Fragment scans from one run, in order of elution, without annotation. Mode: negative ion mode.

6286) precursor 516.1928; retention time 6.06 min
61.9901;1.000
146.0437;0.142
190.0743;0.107
63.9944;0.071
45.9949;0.035
124.9983;0.035
173.0889;0.035
174.0814;0.035
339.1678;0.035
354.1410;0.035
454.3207;0.035
456.1587;0.035
504.1130;0.035
59.0139;0.030
89.0236;0.030
114.0199;0.030
154.0074;0.030
172.1584;0.030
195.0509;0.030
242.0706;0.030
257.9584;0.030
258.1526;0.030
274.0928;0.030
276.1674;0.030
277.0088;0.030
283.0193;0.030
289.0299;0.030
374.9793;0.030
384.1180;0.030
397.0656;0.030
408.0560;0.030
410.2021;0.030
415.1180;0.030
416.2239;0.030
417.1964;0.030
423.1968;0.030

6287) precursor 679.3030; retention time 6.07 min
451.1661;1.000
154.0475;0.600
350.1090;0.600
225.0615;0.400
227.0116;0.400
433.1416;0.400
182.0128;0.200
276.0997;0.200
280.9780;0.200
332.1007;0.200
340.0820;0.200
379.1161;0.200
457.1077;0.200
516.2318;0.200
520.1216;0.200
46.0006;0.171
87.0091;0.171
124.0073;0.171
127.0492;0.171
146.0539;0.171
160.0580;0.171
173.0908;0.171
381.0833;0.171
454.3327;0.171
481.2534;0.171
488.1807;0.171
521.2183;0.171
524.0294;0.171
536.9144;0.171
538.2503;0.171
548.2961;0.171
558.1992;0.171
563.2440;0.171
578.2711;0.171
589.1833;0.171
591.2386;0.171

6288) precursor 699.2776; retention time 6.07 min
619.2825;1.000
350.1169;0.500
379.1079;0.500
451.1452;0.500
679.2120;0.500
61.9890;0.428
115.0365;0.428
128.0300;0.428
133.0083;0.428
175.0562;0.428
181.0415;0.428
182.0071;0.428
195.0470;0.428
225.0615;0.428
243.1366;0.428
245.0555;0.428
265.1515;0.428
286.0559;0.428
298.1289;0.428
310.0579;0.428
513.1678;0.428
519.4905;0.428
536.2080;0.428
554.0566;0.428
554.9567;0.428
568.1807;0.428
575.2740;0.428
579.0114;0.428
579.2007;0.428
595.1542;0.428
601.1413;0.428
627.3627;0.428
635.2047;0.428
636.2499;0.428
638.9575;0.428
639.1741;0.428

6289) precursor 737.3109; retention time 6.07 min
699.2409;1.000
701.2527;0.750
677.5027;0.500
719.2594;0.500
75.0065;0.250
141.0150;0.250
195.0470;0.250
693.1377;0.250
734.9357;0.250
71.0143;0.214
103.0104;0.214
112.0745;0.214
124.0026;0.214
147.0952;0.214
161.0445;0.214
189.0721;0.214
193.0404;0.214
223.8866;0.214
259.1086;0.214
273.0330;0.214
282.1335;0.214
286.0678;0.214
309.1232;0.214
336.1491;0.214
338.9556;0.214
367.6895;0.214
491.2346;0.214
510.2496;0.214
539.9731;0.214
540.3030;0.214
575.2404;0.214
576.2182;0.214
582.1062;0.214
595.1336;0.214
598.3571;0.214
601.2309;0.214

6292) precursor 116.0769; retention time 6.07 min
99.9274;1.000

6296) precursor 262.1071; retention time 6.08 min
59.0161;1.000
42.0044;0.500
152.0431;0.500
61.9935;0.428
80.9648;0.428
85.0332;0.428
93.0350;0.428
95.0574;0.428
110.0235;0.428
126.8956;0.428
138.0718;0.428
142.9962;0.428
154.0580;0.428
203.0326;0.428

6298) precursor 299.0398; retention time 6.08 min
223.0254;1.000
78.9605;0.500
127.0492;0.500
128.0332;0.500
282.9934;0.500
41.9998;0.250
59.0182;0.250
75.0078;0.250
91.0210;0.250
98.0316;0.250
102.0542;0.250
115.0215;0.250
124.0136;0.250
138.9865;0.250
143.0903;0.250
173.0151;0.250
218.9975;0.250
262.9913;0.250
297.2150;0.250
80.9610;0.214
83.0493;0.214
101.0572;0.214
103.0205;0.214
109.0631;0.214
111.0089;0.214
113.0705;0.214
114.0154;0.214
116.9679;0.214
174.0388;0.214
179.0653;0.214
184.1177;0.214
186.0755;0.214
190.0163;0.214
193.9984;0.214
196.1103;0.214
198.1148;0.214

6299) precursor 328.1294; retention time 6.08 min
59.0139;1.000
61.9868;0.667
83.0506;0.667
136.9726;0.667
154.0546;0.667
73.0346;0.333
113.0227;0.333
127.0429;0.333
130.0878;0.333
131.0722;0.333
186.0218;0.333
240.1134;0.333
266.1984;0.333
41.9980;0.286
71.0167;0.286
72.0484;0.286
80.9648;0.286
87.0118;0.286
93.0459;0.286
98.0302;0.286
100.0426;0.286
109.0146;0.286
114.0259;0.286
115.0019;0.286
116.0169;0.286
123.0094;0.286
132.0410;0.286
137.1371;0.286
138.0190;0.286
144.0315;0.286
168.0420;0.286
180.0351;0.286
184.1444;0.286
200.0501;0.286
211.1315;0.286
213.0819;0.286

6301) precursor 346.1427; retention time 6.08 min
168.0347;1.000
124.0073;0.667
167.0470;0.667
61.9857;0.333
73.0406;0.333
74.0215;0.333
100.0412;0.333
101.0756;0.333
104.0357;0.333
110.0294;0.333
115.0592;0.333
146.0421;0.333
166.0206;0.333
171.0098;0.333
172.0607;0.333
198.0575;0.333
199.0694;0.333
214.0471;0.333
241.0878;0.333
245.0402;0.333
258.1324;0.333
316.1127;0.333
328.0516;0.333
43.0039;0.286
55.0183;0.286
70.0360;0.286
72.0054;0.286
78.9567;0.286
79.9539;0.286
169.0710;0.286
173.0927;0.286
182.0887;0.286
185.0570;0.286
187.1140;0.286
190.0124;0.286
191.0735;0.286

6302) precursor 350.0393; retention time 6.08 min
80.9661;1.000
124.0073;1.000
61.9879;0.333
122.9782;0.333
166.0242;0.333
182.9962;0.333
188.9736;0.333
206.9986;0.333
216.0255;0.333
232.0233;0.333
234.0377;0.333
70.0336;0.286
78.9580;0.286
87.0432;0.286
97.0296;0.286
100.0441;0.286
101.0233;0.286
104.0400;0.286
108.0075;0.286
116.0729;0.286
121.9875;0.286
127.0508;0.286
128.0364;0.286
130.0638;0.286
141.0651;0.286
144.0433;0.286
151.0535;0.286
152.9889;0.286
154.0580;0.286
159.1331;0.286
160.0332;0.286
162.0430;0.286
170.9988;0.286
173.0853;0.286
176.0878;0.286
177.0439;0.286

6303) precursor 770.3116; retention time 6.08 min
61.9879;1.000
513.1935;0.500
79.9576;0.429
80.9635;0.429
89.0090;0.429
124.0073;0.429
171.0006;0.429
190.0705;0.429
216.1060;0.429
247.1102;0.429
262.1396;0.429
306.1237;0.429
331.1540;0.429
376.0197;0.429
383.1273;0.429
424.0242;0.429
431.2136;0.429
473.9015;0.429
499.3192;0.429
521.9567;0.429
529.2217;0.429
546.9908;0.429
549.0864;0.429
567.9633;0.429
589.2961;0.429
622.2659;0.429
626.1069;0.429
680.1025;0.429
687.9274;0.429
689.4210;0.429
710.1304;0.429
710.2316;0.429
726.3248;0.429
745.8991;0.429

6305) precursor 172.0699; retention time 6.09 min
78.9580;1.000
58.0302;0.500
83.0749;0.500
66.0088;0.428
69.0376;0.428
84.0796;0.428
102.0613;0.428
126.0611;0.428

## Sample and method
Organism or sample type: Haliotis discus hannai
Instrument: ABI Sciex 5600 TripleTOF
Treatment: 31 °C acute heat for 3 hours
Acclimation: 30 °C for 62 days
Method: negative ion mode, HILIC
Material: hepatopancreas
Sample: heat exposure: group H exposure to 31°C for 3hours; chromatography: HILIC; Acquity UPLC BEH Amide (100 x 2.1mm, 1.7µm)
Study: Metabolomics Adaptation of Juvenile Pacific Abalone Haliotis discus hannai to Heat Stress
